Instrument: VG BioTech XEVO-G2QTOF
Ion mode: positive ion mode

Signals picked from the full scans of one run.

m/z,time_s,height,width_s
826.175,148,1.2e2,9
151.033,148,1.1e2,10
658.149,149,4.0e2,8
193.068,149,2.4e2,15
129.055,149,2.2e2,6
661.184,149,1.7e2,6
659.164,149,1.4e2,9
603.207,150,3.0e2,7
182.986,150,2.7e2,14
113.963,150,2.3e2,9
157.048,150,2.0e2,8
171.992,150,1.7e2,12
117.051,150,1.7e2,3
266.114,150,1.5e2,6
319.125,150,1.2e2,8
637.222,150,1.2e2,7
130.965,150,3.3e2,25
151.072,150,1.6e2,9
158.082,150,1.4e2,11
356.188,151,2.7e2,4
220.115,151,2.4e2,5
1015.264,151,1.7e2,12
458.149,151,1.7e2,7
125.064,151,1.3e2,7
111.020,151,2.2e2,14
458.169,151,1.6e2,5
709.178,151,1.2e2,8
646.236,152,2.2e2,5
128.950,152,2.2e2,9
194.053,152,1.9e2,6
155.069,154,2.8e2,6
822.301,154,2.6e2,5
105.070,154,2.1e2,4
413.083,154,1.4e2,4
138.052,154,1.2e2,7
412.159,154,1.8e2,5
1014.296,154,1.5e2,9
710.185,154,1.3e2,4
369.118,155,1.8e2,6
207.138,155,1.3e2,3
146.117,155,4.0e2,3
182.981,155,1.8e2,5
349.150,155,1.2e2,3
519.150,156,4.6e2,5
852.318,156,4.6e2,4
321.151,156,1.5e2,3
169.977,156,1.4e2,8
99.080,156,1.4e2,6
440.153,156,1.4e2,2
1015.372,156,1.4e2,2
171.152,156,1.3e2,6
345.131,157,2.2e2,9
337.101,157,2.1e2,5
826.264,157,1.6e2,3
181.054,157,1.6e2,3
115.075,157,1.5e2,24
170.085,157,1.4e2,7
205.086,157,1.4e2,7
148.061,157,1.3e2,21
596.236,157,1.2e2,3
193.071,157,3.5e2,4
475.108,157,3.4e2,2
110.020,157,2.6e2,44
259.056,157,1.8e2,4
339.074,157,1.6e2,8
127.074,157,1.3e2,3
518.153,158,2.0e2,9
167.072,158,1.9e2,6
371.096,158,1.5e2,15
1063.298,159,1.9e2,12
129.054,159,1.8e2,15
1012.258,159,1.8e2,10
154.989,159,1.4e2,37
205.121,160,5.1e2,5
1416.385,160,3.3e2,17
224.134,160,3.2e2,7
183.063,160,3.2e2,5
745.135,160,1.7e2,11
353.091,160,1.7e2,14
728.232,160,1.7e2,13
151.074,160,1.7e2,7
724.181,160,1.3e2,11
685.229,162,3.0e2,5
181.046,162,2.8e2,16
341.070,162,2.2e2,9
803.149,164,4.7e2,5
762.117,164,3.6e2,12
1089.767,164,1.6e2,9
321.143,164,1.5e2,10
735.140,165,4.2e2,4
157.050,165,4.1e2,9
1116.203,165,4.0e2,8
727.204,165,3.9e2,9
132.044,165,3.7e2,5
727.237,165,3.6e2,9
320.171,165,2.6e2,8
723.179,165,2.3e2,17
1088.735,165,2.0e2,11
728.165,165,1.8e2,12
117.017,165,1.2e2,9
1090.747,166,4.9e2,9
139.039,166,3.3e2,11
167.067,166,2.1e2,14
130.048,166,1.6e2,18
718.114,166,1.4e2,9
1443.339,166,1.4e2,10
183.098,168,2.4e2,13
181.052,168,2.3e2,10
663.197,168,1.8e2,13
179.032,170,4.4e2,9
223.131,170,2.8e2,6
249.125,170,2.6e2,14
748.157,170,2.5e2,11
1089.259,170,2.3e2,15
1420.410,170,1.5e2,16
164.037,170,1.5e2,11
1419.360,171,3.1e2,10
689.171,171,3.0e2,21
518.126,171,3.0e2,12
489.138,171,2.0e2,8
727.162,171,1.3e2,11
142.085,173,4.0e2,4
619.236,173,4.0e2,8
245.083,174,1.6e2,14
139.041,175,1.4e2,21
666.218,178,4.1e2,7
193.070,178,3.6e2,8
402.579,178,2.2e2,7
889.250,178,1.2e2,16
223.134,179,4.3e2,7
153.054,179,3.0e2,7
121.065,179,1.7e2,7
159.117,179,1.4e2,13
516.128,179,3.7e2,8
165.089,179,2.8e2,8
320.106,179,1.6e2,10
148.057,179,1.4e2,9
155.107,179,1.3e2,23
111.021,179,1.3e2,7
158.960,180,4.8e2,8
225.146,180,3.5e2,3
207.065,180,2.3e2,5
662.181,180,1.8e2,10
690.183,180,1.2e2,11
197.080,181,3.7e2,5
318.156,181,3.5e2,6
493.215,181,2.8e2,8
151.076,181,2.3e2,9
632.291,181,1.6e2,10
157.051,181,1.6e2,11
138.055,181,1.5e2,8
466.127,181,1.2e2,19
443.225,182,5.0e2,15
153.127,182,3.6e2,7
130.158,182,3.4e2,7
338.111,182,1.6e2,10
301.036,183,3.3e2,7
601.090,183,2.2e2,9
891.496,183,1.5e2,6
1117.204,185,4.1e2,7
561.113,185,3.7e2,8
179.034,185,3.4e2,15
913.718,185,2.8e2,5
684.231,185,2.5e2,6
549.248,185,2.3e2,6
731.187,185,1.8e2,6
314.076,185,1.2e2,17
551.129,186,3.3e2,7
395.054,186,2.9e2,7
135.043,186,2.5e2,7
748.167,186,1.5e2,15
388.147,188,3.7e2,8
708.187,188,2.0e2,12
147.044,189,4.7e2,10
518.139,189,3.3e2,5
711.194,189,1.9e2,9
171.101,189,1.6e2,20
762.125,189,1.3e2,11
223.130,189,1.2e2,10
181.083,190,5.3e2,7
402.184,190,4.4e2,5
354.092,190,3.4e2,11
666.216,190,2.6e2,5
393.153,190,2.2e2,8
549.265,190,1.9e2,11
587.253,190,1.5e2,7
871.243,192,4.0e2,5
675.193,192,3.8e2,8
127.076,192,3.7e2,8
499.148,192,2.3e2,8
325.100,192,2.2e2,9
531.141,192,1.8e2,8
154.990,192,1.4e2,11
238.057,192,1.3e2,7
535.150,193,3.6e2,13
289.153,193,1.7e2,5
129.089,193,1.2e2,5
141.958,194,1.7e2,15
111.020,194,1.2e2,8
495.719,195,5.4e2,7
446.192,195,5.2e2,3
416.701,195,1.4e2,4
403.154,196,4.5e2,6
127.039,196,3.1e2,5
443.121,196,2.5e2,6
151.036,196,2.2e2,9
707.169,196,2.1e2,17
322.148,196,1.9e2,17
183.103,196,1.6e2,10
442.118,196,4.7e2,7
145.049,196,4.3e2,5
97.027,196,3.3e2,4
831.280,196,2.2e2,2
277.086,196,1.6e2,4
207.095,198,2.9e2,6
130.967,198,1.9e2,10
723.222,200,2.9e2,5
308.196,200,2.6e2,6
871.220,200,2.3e2,12
707.191,200,2.1e2,16
625.167,200,1.6e2,9
135.079,200,1.5e2,6
871.241,201,3.5e2,7
167.105,201,3.5e2,13
199.132,201,2.7e2,9
181.121,201,2.4e2,17
416.265,201,2.2e2,7
245.089,201,2.2e2,8
153.130,201,1.9e2,12
580.272,201,1.8e2,9
359.141,201,1.4e2,7
185.116,201,1.2e2,20
110.020,202,3.1e2,11
482.196,202,2.0e2,9
579.213,202,1.9e2,6
517.149,202,1.4e2,13
145.027,203,5.4e2,4
449.041,203,5.2e2,4
372.127,203,2.3e2,9
153.087,203,2.0e2,13
151.112,203,1.7e2,17
329.106,204,3.5e2,9
499.142,204,2.2e2,11
354.084,204,1.9e2,9
148.059,204,1.3e2,8
369.119,206,4.5e2,7
830.281,206,3.8e2,9
342.139,206,2.2e2,6
137.095,208,5.4e2,6
121.101,208,4.2e2,11
227.163,208,3.9e2,12
830.311,208,2.1e2,7
205.089,208,1.6e2,7
130.050,209,5.4e2,6
151.075,209,4.6e2,8
427.177,209,3.4e2,9
165.090,209,3.1e2,12
227.167,209,2.8e2,12
535.143,209,2.5e2,8
563.214,209,1.7e2,17
109.101,209,1.6e2,12
125.096,209,1.5e2,16
459.205,210,5.2e2,4
596.163,210,4.2e2,6
145.050,210,2.3e2,4
442.223,211,4.9e2,3
622.271,211,4.4e2,8
325.114,211,4.2e2,5
549.159,211,2.7e2,7
670.254,211,2.3e2,7
433.111,211,2.2e2,5
127.039,211,1.9e2,9
371.152,212,3.3e2,9
604.259,212,2.6e2,8
251.163,212,1.6e2,16
516.184,212,1.6e2,9
128.952,212,1.5e2,11
709.198,213,4.0e2,5
145.046,213,2.1e2,4
860.296,213,2.0e2,8
643.170,213,1.3e2,7
620.247,214,3.4e2,6
199.130,214,1.4e2,8
153.091,214,1.2e2,13
419.177,216,2.7e2,6
201.148,216,2.2e2,8
342.138,216,1.5e2,6
158.961,217,5.3e2,13
368.170,217,3.8e2,6
803.202,217,3.2e2,6
625.179,217,2.9e2,10
871.222,217,2.5e2,7
109.101,217,2.1e2,5
272.131,217,1.2e2,3
271.072,217,3.3e2,3
830.290,217,3.0e2,8
285.631,217,2.7e2,3
265.155,217,2.6e2,7
887.222,217,2.3e2,9
289.080,217,2.2e2,8
889.233,217,2.2e2,14
129.129,217,2.0e2,5
427.172,217,1.4e2,9
373.130,218,2.5e2,6
223.136,218,2.4e2,6
182.986,218,2.1e2,18
652.230,218,1.8e2,11
233.155,218,1.5e2,3
249.146,218,1.4e2,7
369.107,218,1.3e2,9
165.089,218,1.2e2,5
133.102,218,3.8e2,4
368.509,218,2.1e2,3
195.098,218,2.0e2,6
463.163,218,2.0e2,3
711.295,218,1.9e2,6
171.993,218,1.8e2,12
622.280,219,3.2e2,3
151.076,219,2.5e2,3
594.277,219,2.5e2,5
649.231,219,2.4e2,3
168.064,219,1.8e2,9
611.202,219,1.8e2,8
652.260,219,1.8e2,7
781.283,219,1.6e2,4
252.141,219,1.2e2,3
159.119,219,1.2e2,11
588.267,219,3.1e2,6
669.221,219,2.8e2,6
165.126,219,2.1e2,7
443.295,219,2.1e2,4
549.253,219,1.9e2,5
607.275,219,1.9e2,3
171.020,219,1.7e2,2
303.130,219,1.4e2,7
835.280,219,1.2e2,5
638.251,220,3.9e2,7
734.312,220,3.2e2,2
688.261,220,3.2e2,3
604.251,220,2.6e2,6
139.040,220,1.6e2,6
123.119,220,1.3e2,8
589.249,220,1.2e2,5
110.020,220,4.4e2,5
307.138,220,2.8e2,5
734.338,220,2.5e2,3
181.120,220,2.3e2,7
125.096,220,2.1e2,5
130.049,220,2.0e2,11
678.237,220,2.0e2,7
389.165,220,1.3e2,5
307.125,221,3.8e2,5
183.138,221,3.1e2,12
477.229,221,3.0e2,5
227.163,221,1.7e2,10
167.108,221,1.7e2,9
698.265,221,1.6e2,4
154.991,221,1.4e2,21
623.249,222,1.8e2,9
161.130,222,1.6e2,8
425.166,224,4.9e2,8
147.117,224,4.3e2,8
519.190,224,3.6e2,6
208.140,224,3.4e2,19
473.247,224,2.3e2,5
538.214,224,2.2e2,4
704.261,224,1.6e2,6
209.149,224,4.9e2,6
549.258,224,4.2e2,7
369.190,224,2.8e2,3
169.121,224,2.2e2,9
186.956,224,1.8e2,17
109.100,224,1.8e2,7
322.151,224,1.4e2,7
181.047,224,1.4e2,8
622.260,225,3.4e2,20
163.111,225,3.1e2,5
227.126,225,2.5e2,8
181.091,225,1.6e2,7
417.167,226,5.3e2,6
217.075,226,4.2e2,4
365.135,226,3.7e2,4
215.127,226,2.8e2,5
209.116,226,2.8e2,8
107.086,226,2.7e2,11
638.241,226,2.5e2,18
436.153,226,2.4e2,9
621.235,226,1.8e2,5
855.281,226,1.7e2,10
123.083,226,1.5e2,9
211.059,226,1.3e2,8
339.105,227,5.3e2,8
241.071,227,5.2e2,5
197.079,227,3.9e2,9
85.029,227,3.1e2,8
638.229,227,2.1e2,8
576.274,228,4.4e2,3
463.153,228,3.5e2,5
205.088,228,1.7e2,5
135.116,229,3.6e2,11
